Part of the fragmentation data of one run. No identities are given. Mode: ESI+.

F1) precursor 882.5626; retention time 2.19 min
(119.0877, 10)
(151.0920, 8)
(195.1203, 41)
(352.3384, 12)
(377.3252, 83)
(394.3572, 100)
(513.2803, 8)
(531.2728, 29)
(532.2772, 80)
(533.2823, 41)
(548.3023, 9)
(549.3083, 21)
(550.2944, 8)
(550.3210, 18)
(553.2706, 10)
(554.2704, 20)
(569.2180, 10)
(882.5575, 49)

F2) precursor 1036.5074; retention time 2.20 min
(397.2010, 6)
(531.2717, 100)
(548.3029, 42)
(1036.5149, 52)

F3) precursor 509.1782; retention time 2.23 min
(104.1067, 8)
(167.9801, 18)
(251.0474, 7)
(271.2063, 8)
(303.0571, 8)
(321.0280, 9)
(335.1836, 8)
(367.2807, 12)
(368.2874, 40)
(377.1842, 11)
(413.2714, 11)
(415.2809, 10)
(447.2130, 22)
(448.2285, 100)
(453.1216, 36)
(468.1745, 7)
(492.2229, 23)
(492.2950, 17)

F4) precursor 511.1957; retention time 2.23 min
(104.1079, 3)
(124.9988, 1)
(184.0735, 17)
(185.0758, 4)
(328.2940, 1)
(455.1367, 26)
(493.3450, 8)
(494.2394, 1)
(511.1981, 100)

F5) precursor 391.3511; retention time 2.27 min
(59.0632, 5)
(149.0231, 100)
(167.0337, 14)
(279.1589, 8)
(391.3516, 9)

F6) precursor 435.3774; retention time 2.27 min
(59.0625, 23)
(80.9496, 4)
(117.0121, 12)
(135.0242, 6)
(147.0223, 5)
(159.0204, 7)
(165.0320, 24)
(183.0441, 30)
(215.0785, 4)
(229.0012, 78)
(353.1556, 4)
(353.2356, 7)
(377.1876, 5)
(377.2039, 6)
(379.1048, 14)
(379.1244, 4)
(417.3399, 4)
(435.3812, 100)

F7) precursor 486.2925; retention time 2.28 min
(176.9921, 4)
(425.2458, 9)
(428.3741, 6)
(429.0902, 4)
(430.1637, 4)
(443.2547, 45)
(445.1041, 3)
(445.1360, 4)
(486.2950, 100)

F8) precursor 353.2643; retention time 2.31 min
(75.1008, 3)
(88.1111, 2)
(107.0791, 5)
(109.1029, 6)
(127.0822, 2)
(153.1040, 2)
(159.0861, 7)
(187.1161, 3)
(198.1236, 3)
(215.1446, 9)
(295.1987, 9)
(297.1180, 5)
(297.1369, 8)
(308.2928, 5)
(311.1808, 5)
(318.2914, 4)
(336.3010, 24)
(353.2639, 100)

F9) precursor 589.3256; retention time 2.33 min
(59.0630, 12)
(311.2525, 6)
(531.2756, 1)
(587.4549, 1)
(587.5425, 1)
(589.3262, 100)

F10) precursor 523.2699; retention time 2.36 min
(59.0641, 12)
(132.1404, 1)
(184.0818, 1)
(235.1384, 1)
(267.1113, 1)
(331.1389, 4)
(463.2899, 2)
(523.2752, 100)

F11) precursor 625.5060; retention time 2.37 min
(59.0639, 4)
(104.1078, 1)
(235.1049, 1)
(301.1290, 2)
(347.3004, 2)
(524.3596, 2)
(524.3806, 4)
(527.3554, 1)
(527.3651, 2)
(546.3651, 1)
(563.3411, 1)
(565.2874, 1)
(565.3471, 1)
(567.4348, 1)
(625.4977, 100)

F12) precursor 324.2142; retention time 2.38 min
(145.0986, 5)
(149.0243, 93)
(181.0779, 6)
(205.0880, 32)
(223.1109, 5)
(279.1599, 72)
(282.1826, 7)
(289.1673, 10)
(307.1752, 5)
(307.2373, 12)
(307.2657, 16)
(324.2164, 100)

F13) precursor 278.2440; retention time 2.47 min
(98.9751, 4)
(107.0709, 4)
(115.0772, 3)
(121.0368, 2)
(149.0222, 43)
(158.0129, 13)
(205.0855, 10)
(218.0295, 5)
(243.1193, 9)
(261.2600, 5)
(278.2461, 100)

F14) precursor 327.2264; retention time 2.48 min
(62.0609, 1)
(98.9832, 4)
(152.0610, 2)
(153.0701, 1)
(155.0782, 1)
(168.0533, 1)
(174.9885, 1)
(215.0202, 2)
(215.0340, 2)
(228.0972, 1)
(233.0248, 1)
(250.9966, 2)
(251.0474, 1)
(286.1653, 1)
(309.2904, 2)
(310.2853, 1)
(310.3127, 1)
(327.2240, 100)

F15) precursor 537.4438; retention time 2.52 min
(59.0631, 7)
(102.1258, 2)
(282.0546, 2)
(396.3142, 7)
(416.0474, 3)
(433.1785, 2)
(477.3235, 4)
(478.1858, 1)
(537.4446, 100)

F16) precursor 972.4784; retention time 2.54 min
(581.2422, 17)
(637.3051, 100)
(638.3054, 8)
(654.3313, 28)
(972.4808, 20)

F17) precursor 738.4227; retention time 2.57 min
(102.0916, 3)
(102.1280, 15)
(525.1689, 1)
(581.2407, 8)
(637.3062, 22)
(738.4188, 100)

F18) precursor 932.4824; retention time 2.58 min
(581.2399, 16)
(637.3046, 100)
(654.3299, 34)
(932.4863, 6)

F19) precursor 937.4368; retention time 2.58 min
(301.1406, 40)
(637.3044, 7)
(659.2867, 100)
(937.4352, 91)

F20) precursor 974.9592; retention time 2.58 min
(581.2383, 18)
(637.3028, 100)
(638.3062, 13)
(639.3128, 5)
(654.3328, 18)
(659.2871, 73)
(660.2923, 4)
(966.4417, 4)
(974.9564, 63)

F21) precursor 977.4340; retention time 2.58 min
(659.2856, 100)
(660.2897, 5)
(977.4331, 77)

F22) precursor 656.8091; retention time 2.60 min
(526.1813, 4)
(527.1842, 8)
(581.2370, 16)
(582.2455, 10)
(583.2480, 38)
(637.3034, 46)
(639.3106, 100)
(640.3143, 9)
(654.3320, 7)
(656.8082, 15)

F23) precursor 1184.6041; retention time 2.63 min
(397.1996, 6)
(531.2718, 100)
(548.2982, 11)
(637.3024, 9)
(1184.5945, 45)

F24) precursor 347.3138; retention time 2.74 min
(69.0487, 10)
(89.0623, 36)
(98.9839, 12)
(123.1199, 13)
(133.0878, 9)
(151.0953, 100)
(174.1258, 12)
(220.9631, 11)
(226.9722, 11)
(286.9839, 19)
(298.2473, 13)
(298.2702, 24)
(302.9847, 17)
(306.2774, 24)
(312.2599, 9)
(329.2573, 48)
(329.3075, 11)
(330.0103, 18)

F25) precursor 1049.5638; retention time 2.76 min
(413.2670, 55)
(413.3224, 5)
(659.2850, 42)
(1049.5604, 100)

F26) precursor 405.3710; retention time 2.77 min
(59.0640, 34)
(71.0866, 3)
(105.0677, 2)
(125.0938, 2)
(271.2273, 4)
(320.2356, 4)
(324.2820, 4)
(364.1740, 4)
(388.1776, 5)
(388.1943, 2)
(388.2110, 4)
(388.2791, 4)
(388.2950, 5)
(405.3693, 100)

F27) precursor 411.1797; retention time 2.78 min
(59.0618, 25)
(132.1465, 9)
(133.0648, 100)
(135.0793, 16)
(151.0321, 6)
(151.0732, 6)
(169.0448, 13)
(215.0992, 5)
(243.1276, 7)
(309.2105, 6)
(310.2165, 41)
(327.0819, 9)
(347.2844, 7)
(351.2556, 9)
(393.1713, 5)
(393.3565, 14)
(394.2928, 12)
(394.3308, 5)

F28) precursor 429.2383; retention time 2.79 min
(59.0626, 3)
(85.0325, 2)
(219.0785, 1)
(295.1923, 3)
(309.2069, 8)
(327.2281, 1)
(369.2255, 3)
(369.2635, 1)
(369.2797, 1)
(383.3134, 2)
(383.3275, 1)
(383.3355, 1)
(411.3513, 1)
(429.2390, 100)

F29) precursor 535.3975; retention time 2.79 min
(89.0612, 5)
(119.0838, 4)
(120.0896, 5)
(121.0953, 4)
(133.0854, 7)
(145.1071, 2)
(177.1114, 6)
(256.2585, 2)
(394.3330, 4)
(401.2204, 5)
(406.2544, 2)
(475.2077, 3)
(517.3508, 3)
(518.2115, 3)
(518.3657, 3)
(526.8668, 8)
(526.8866, 16)
(535.4006, 100)

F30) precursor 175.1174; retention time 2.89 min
(60.0588, 8)
(70.0673, 42)
(112.0881, 2)
(116.0713, 11)
(130.0975, 9)
(157.1090, 2)
(158.0956, 11)
(175.1186, 100)

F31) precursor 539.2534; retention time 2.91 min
(107.0508, 3)
(115.0536, 1)
(117.0704, 1)
(131.0496, 2)
(131.0859, 3)
(133.0659, 1)
(141.0684, 2)
(144.0570, 2)
(145.0649, 2)
(159.0806, 20)
(175.0140, 6)
(184.0754, 2)
(231.0826, 5)
(253.1228, 3)
(483.1956, 9)
(539.2538, 100)

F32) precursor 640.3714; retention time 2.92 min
(60.0861, 1)
(101.1109, 5)
(102.1283, 23)
(175.1149, 6)
(499.3766, 6)
(517.3912, 2)
(539.2633, 3)
(597.3442, 4)
(623.3027, 4)
(623.5054, 2)
(640.3806, 100)

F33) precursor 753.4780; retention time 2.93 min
(215.1293, 6)
(291.2347, 7)
(363.2686, 6)
(413.2541, 6)
(609.3029, 9)
(681.9067, 5)
(709.2719, 5)
(744.9695, 97)
(745.4814, 7)
(753.4797, 100)

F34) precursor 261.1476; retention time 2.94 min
(55.0552, 23)
(98.9751, 100)
(98.9831, 23)
(99.9842, 46)
(140.0051, 9)
(159.0345, 87)
(244.1882, 36)

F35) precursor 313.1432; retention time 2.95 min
(65.0405, 5)
(91.0555, 93)
(149.0240, 100)
(205.0850, 33)
(239.0642, 4)
(313.1400, 67)

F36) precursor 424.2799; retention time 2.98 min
(89.0633, 3)
(96.9904, 5)
(135.1152, 1)
(146.1057, 2)
(222.1243, 1)
(237.1497, 26)
(239.1492, 4)
(266.1601, 17)
(282.1397, 2)
(310.1514, 1)
(323.2202, 3)
(323.2391, 3)
(389.3440, 3)
(407.2696, 4)
(407.3305, 11)
(422.2695, 3)
(424.2835, 100)

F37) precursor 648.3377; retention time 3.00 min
(88.1108, 1)
(118.0396, 1)
(257.2991, 5)
(370.2124, 1)
(370.3156, 3)
(497.0987, 5)
(607.2175, 6)
(613.4376, 2)
(631.4677, 4)
(648.3448, 100)

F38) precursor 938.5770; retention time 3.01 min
(119.0865, 8)
(149.0183, 5)
(221.1710, 5)
(250.1749, 6)
(266.1713, 5)
(391.2821, 21)
(397.1919, 4)
(408.3087, 27)
(411.1825, 4)
(531.2723, 100)
(548.2947, 9)
(553.2548, 32)
(553.2930, 5)
(938.5861, 64)

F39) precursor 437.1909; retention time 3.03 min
(149.0222, 2)
(150.0263, 1)
(167.0305, 1)
(217.0490, 2)
(261.0441, 2)
(262.0470, 1)
(301.1464, 1)
(303.1171, 1)
(377.1261, 10)
(391.2848, 1)
(392.2919, 4)
(396.2904, 1)
(420.3532, 2)
(437.1922, 100)

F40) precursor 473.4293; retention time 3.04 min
(59.0632, 96)
(88.0769, 6)
(88.1133, 100)
(220.1785, 7)
(413.2701, 27)
(471.7429, 5)
(473.4264, 84)

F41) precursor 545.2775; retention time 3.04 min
(183.0422, 11)
(229.0019, 29)
(379.1124, 7)
(435.1678, 100)
(545.2787, 58)

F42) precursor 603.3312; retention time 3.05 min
(59.0633, 4)
(229.0016, 5)
(435.1664, 3)
(435.1776, 4)
(435.1928, 1)
(525.9131, 2)
(545.2706, 6)
(603.3299, 100)

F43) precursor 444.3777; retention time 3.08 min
(59.0631, 31)
(185.1119, 1)
(309.2018, 2)
(310.2115, 10)
(384.2588, 1)
(409.3666, 2)
(444.3807, 100)

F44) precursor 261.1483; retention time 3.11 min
(98.9753, 100)
(99.9799, 20)
(100.0321, 7)
(140.0060, 16)
(158.9959, 13)
(159.0387, 73)
(159.9986, 90)
(226.1581, 41)

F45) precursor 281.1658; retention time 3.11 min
(122.0330, 5)
(149.0238, 54)
(150.0263, 86)
(151.0293, 100)
(205.0834, 7)
(206.0893, 8)
(207.0900, 23)
(281.1661, 27)

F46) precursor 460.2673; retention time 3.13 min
(59.0682, 8)
(119.0836, 32)
(135.0771, 12)
(151.1152, 9)
(156.1376, 17)
(187.0936, 37)
(302.1325, 12)
(309.2024, 44)
(313.2821, 6)
(402.3653, 29)
(415.1995, 73)
(415.2193, 15)
(425.3197, 67)
(425.3415, 15)
(425.3706, 44)
(443.3414, 8)
(460.2646, 100)

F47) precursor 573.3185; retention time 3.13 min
(59.0660, 1)
(119.0891, 4)
(133.0649, 4)
(133.0984, 8)
(161.1299, 12)
(161.1426, 4)
(263.1329, 1)
(426.3245, 1)
(573.3218, 100)

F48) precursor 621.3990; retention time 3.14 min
(71.0913, 3)
(291.2173, 5)
(526.2355, 12)
(556.2571, 5)
(558.3729, 9)
(561.1496, 7)
(604.3545, 15)
(612.8924, 53)
(621.3982, 100)

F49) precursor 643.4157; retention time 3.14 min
(121.0680, 3)
(124.9982, 2)
(523.1838, 4)
(571.8306, 7)
(625.4673, 9)
(626.3448, 2)
(626.3713, 9)
(634.9000, 51)
(634.9324, 5)
(643.4232, 100)

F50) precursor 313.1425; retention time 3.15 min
(59.0628, 6)
(91.0552, 74)
(149.0233, 100)
(205.0866, 30)
(239.0686, 5)

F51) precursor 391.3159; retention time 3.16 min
(149.0235, 100)
(167.0341, 14)
(279.1592, 8)

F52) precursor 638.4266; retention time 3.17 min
(59.0621, 13)
(553.2700, 2)
(581.2309, 2)
(582.2534, 7)
(620.2841, 1)
(621.3054, 4)
(636.3990, 1)
(638.4273, 100)

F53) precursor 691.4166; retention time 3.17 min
(301.1413, 33)
(413.2663, 100)
(631.4788, 5)
(631.5020, 6)
(691.4131, 51)

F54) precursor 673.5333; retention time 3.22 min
(329.2431, 100)
(367.2848, 17)
(389.2688, 6)
(673.5319, 81)

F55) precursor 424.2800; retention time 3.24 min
(237.1488, 14)
(323.2276, 100)
(364.2522, 5)
(383.2483, 16)
(424.2822, 31)

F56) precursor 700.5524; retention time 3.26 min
(356.2951, 5)
(517.3800, 6)
(641.3818, 8)
(659.2869, 71)
(683.5272, 12)
(700.5523, 100)

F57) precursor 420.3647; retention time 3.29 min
(89.0607, 8)
(171.1378, 8)
(177.1139, 8)
(221.1349, 4)
(313.0037, 11)
(325.0424, 15)
(336.1831, 7)
(338.2006, 81)
(379.2293, 21)
(385.3458, 14)
(403.2386, 5)
(403.3247, 4)
(403.3523, 5)
(420.3680, 100)

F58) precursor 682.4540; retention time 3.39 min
(59.0638, 4)
(119.0852, 2)
(279.1153, 2)
(307.1380, 2)
(353.1855, 2)
(525.2231, 2)
(531.2759, 8)
(581.2623, 3)
(581.2844, 5)
(608.2717, 2)
(609.2613, 3)
(637.3446, 29)
(665.3441, 11)
(665.3755, 1)
(665.4691, 4)
(682.4496, 100)

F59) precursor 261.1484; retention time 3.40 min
(98.9752, 100)
(99.9818, 24)
(140.0069, 32)
(141.0040, 6)
(158.9972, 27)
(190.1846, 22)
(201.0602, 79)
(201.0829, 23)
(220.0550, 32)
(244.1453, 33)
(244.1717, 33)
(261.1455, 52)

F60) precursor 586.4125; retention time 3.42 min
(119.0848, 13)
(135.0819, 5)
(289.2568, 5)
(569.3828, 100)
(586.4069, 45)

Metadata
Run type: pooled QC
Data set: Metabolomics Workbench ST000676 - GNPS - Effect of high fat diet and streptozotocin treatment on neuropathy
